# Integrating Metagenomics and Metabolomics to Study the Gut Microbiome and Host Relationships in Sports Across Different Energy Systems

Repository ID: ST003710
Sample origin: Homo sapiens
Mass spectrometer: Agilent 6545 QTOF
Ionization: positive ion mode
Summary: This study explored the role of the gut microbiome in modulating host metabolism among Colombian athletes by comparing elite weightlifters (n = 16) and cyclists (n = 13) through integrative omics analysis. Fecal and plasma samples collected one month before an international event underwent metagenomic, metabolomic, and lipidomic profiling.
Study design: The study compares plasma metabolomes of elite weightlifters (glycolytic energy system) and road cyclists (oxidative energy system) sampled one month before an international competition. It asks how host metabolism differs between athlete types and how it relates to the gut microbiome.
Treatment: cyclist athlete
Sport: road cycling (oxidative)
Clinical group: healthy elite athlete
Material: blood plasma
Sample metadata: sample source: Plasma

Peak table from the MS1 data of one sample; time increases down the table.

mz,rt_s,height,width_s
887.506,834,1.6e3,22
431.353,834,1.4e3,14
815.696,834,1.3e3,21
485.322,835,2.4e3,12
922.463,835,1.5e3,26
519.405,835,1.3e3,6
580.502,835,1.2e3,10
750.501,836,2.6e3,7
706.538,836,2.2e3,23
718.570,836,2.0e3,13
531.366,836,1.8e3,7
864.492,836,1.7e3,42
788.557,836,1.5e3,10
778.571,836,1.4e3,18
789.560,836,1.3e3,6
679.510,836,1.2e3,36
410.347,836,1.2e3,26
536.408,837,5.4e3,8
593.474,837,1.6e3,46
96.938,837,1.6e3,48
521.421,837,1.5e3,6
931.496,837,1.5e3,14
823.642,837,1.3e3,10
865.525,837,1.3e3,17
507.366,838,3.3e3,12
149.059,838,1.7e3,22
614.486,838,1.2e3,13
77.941,839,5.5e3,109
706.474,839,2.8e3,6
479.371,839,2.5e3,4
896.452,839,2.1e3,17
798.598,839,1.9e3,18
491.374,839,1.6e3,4
279.094,839,1.5e3,28
599.505,839,1.4e3,25
828.551,839,1.3e3,37
570.458,839,1.3e3,9
825.562,839,1.2e3,60
880.479,840,4.6e3,45
882.493,840,3.3e3,46
277.216,840,1.6e3,11
823.539,840,1.5e3,39
858.495,840,1.4e3,45
910.514,840,1.4e3,37
775.606,840,1.2e3,21
793.555,840,1.2e3,4
899.492,840,1.2e3,14
817.592,840,1.2e3,20
809.644,841,4.4e3,17
450.319,841,4.1e3,6
428.337,841,3.6e3,5
406.330,841,2.2e3,44
506.360,841,1.5e3,17
807.626,841,1.4e3,20
509.383,841,1.4e3,8
99.968,841,1.3e3,5
662.448,842,1.8e3,10
774.623,842,1.5e3,15
861.507,842,1.2e3,5
103.039,843,2.9e3,4
560.371,843,2.5e3,5
584.488,843,2.3e3,19
129.091,844,8.0e3,5
107.086,844,7.9e3,4
77.039,844,5.7e3,5
85.029,844,4.9e3,4
587.215,844,4.8e3,4
169.086,844,4.8e3,5
135.081,844,4.7e3,4
251.128,844,4.5e3,5
81.070,844,4.4e3,5
141.091,844,4.4e3,4
57.070,844,4.0e3,6
123.080,844,4.0e3,4
87.080,844,3.9e3,4
333.170,844,3.4e3,4
117.070,844,3.2e3,4
544.360,844,3.2e3,4
117.055,844,3.1e3,4
99.081,844,3.0e3,4
187.112,844,3.0e3,5
120.057,844,2.9e3,4
93.070,844,2.9e3,5
83.086,844,2.8e3,9
221.117,844,2.5e3,4
97.065,844,2.4e3,5
115.076,844,2.2e3,9
543.343,844,2.2e3,4
150.112,844,2.1e3,4
143.107,844,2.0e3,4
71.049,844,2.0e3,4
273.185,844,1.9e3,4
117.091,844,1.9e3,9
129.054,844,1.9e3,4
97.101,844,1.8e3,31
147.116,844,1.8e3,9
370.332,844,1.2e3,8
487.339,845,7.3e3,6
194.118,845,5.0e3,76
504.344,845,2.3e3,15
102.091,845,2.2e3,14
141.114,845,1.6e3,40
107.049,846,3.1e3,31
371.101,847,5.9e3,4
283.263,847,2.3e3,19
618.422,847,2.1e3,17
755.572,847,1.8e3,7
748.575,847,1.3e3,9
507.366,848,7.6e3,4
431.353,848,2.4e3,5
129.018,848,1.4e3,13
415.321,848,1.3e3,7
490.358,848,1.3e3,4
481.351,849,7.4e3,5
281.248,849,5.7e3,6
702.536,849,4.3e3,8
377.328,849,2.1e3,11
863.508,849,1.7e3,60
299.259,849,1.6e3,14
309.204,849,1.4e3,6
524.452,849,1.4e3,5
923.464,849,1.3e3,13
911.517,849,1.2e3,6
116.972,850,4.5e3,48
118.967,850,2.2e3,7
921.456,850,2.1e3,56
755.584,850,1.8e3,4
718.570,850,1.7e3,17
593.475,850,1.5e3,18
716.559,850,1.4e3,20
122.054,850,1.4e3,8
344.263,851,6.3e3,6
121.065,851,4.2e3,22
251.047,851,3.9e3,4
574.395,851,2.3e3,11
658.510,852,5.1e3,9
465.357,852,4.4e3,12
718.589,852,1.6e3,18
898.465,852,1.3e3,24
371.102,853,6.8e3,4
225.043,853,4.8e3,10
445.121,853,4.1e3,9
352.340,853,4.0e3,8
355.069,853,4.0e3,4
389.342,853,3.5e3,5
149.045,853,3.4e3,5
282.052,853,3.1e3,8
207.032,853,2.8e3,8
425.363,853,2.2e3,8
59.931,853,1.8e3,86
575.395,853,1.7e3,5
733.606,853,1.6e3,22
720.583,853,1.5e3,7
778.568,853,1.3e3,9
800.036,853,1.3e3,8
878.462,853,1.2e3,13
501.394,854,6.2e3,4
115.964,854,2.5e3,16
519.404,854,2.3e3,8
788.557,854,1.9e3,10
390.277,854,1.5e3,7
338.377,854,1.5e3,34
222.113,854,1.4e3,51
111.080,854,1.3e3,8
277.216,854,1.3e3,6
864.509,854,1.3e3,9
614.484,855,6.0e3,8
769.558,855,2.4e3,8
531.368,855,1.9e3,15
725.549,855,1.6e3,10
866.494,855,1.5e3,8
163.076,855,1.4e3,16
400.249,856,4.5e3,4
678.506,856,2.7e3,109
383.204,856,2.1e3,19
570.458,857,5.7e3,8
314.269,857,4.3e3,4
263.237,857,3.4e3,7
485.358,857,2.1e3,9
530.369,857,1.9e3,8
177.112,857,1.6e3,14
557.382,857,1.4e3,26
902.487,857,1.4e3,40
878.474,857,1.3e3,11
463.342,857,1.3e3,6
507.366,858,5.9e3,5
798.598,858,2.3e3,18
848.592,858,2.2e3,4
798.629,858,2.1e3,27
887.500,858,1.6e3,21
235.206,858,1.5e3,6
105.034,858,1.4e3,20
468.390,858,1.3e3,12
952.481,858,1.3e3,5
568.428,859,5.4e3,20
387.312,859,5.3e3,4
326.306,859,3.4e3,4
403.358,859,3.2e3,8
509.381,859,2.5e3,5
728.587,859,2.4e3,26
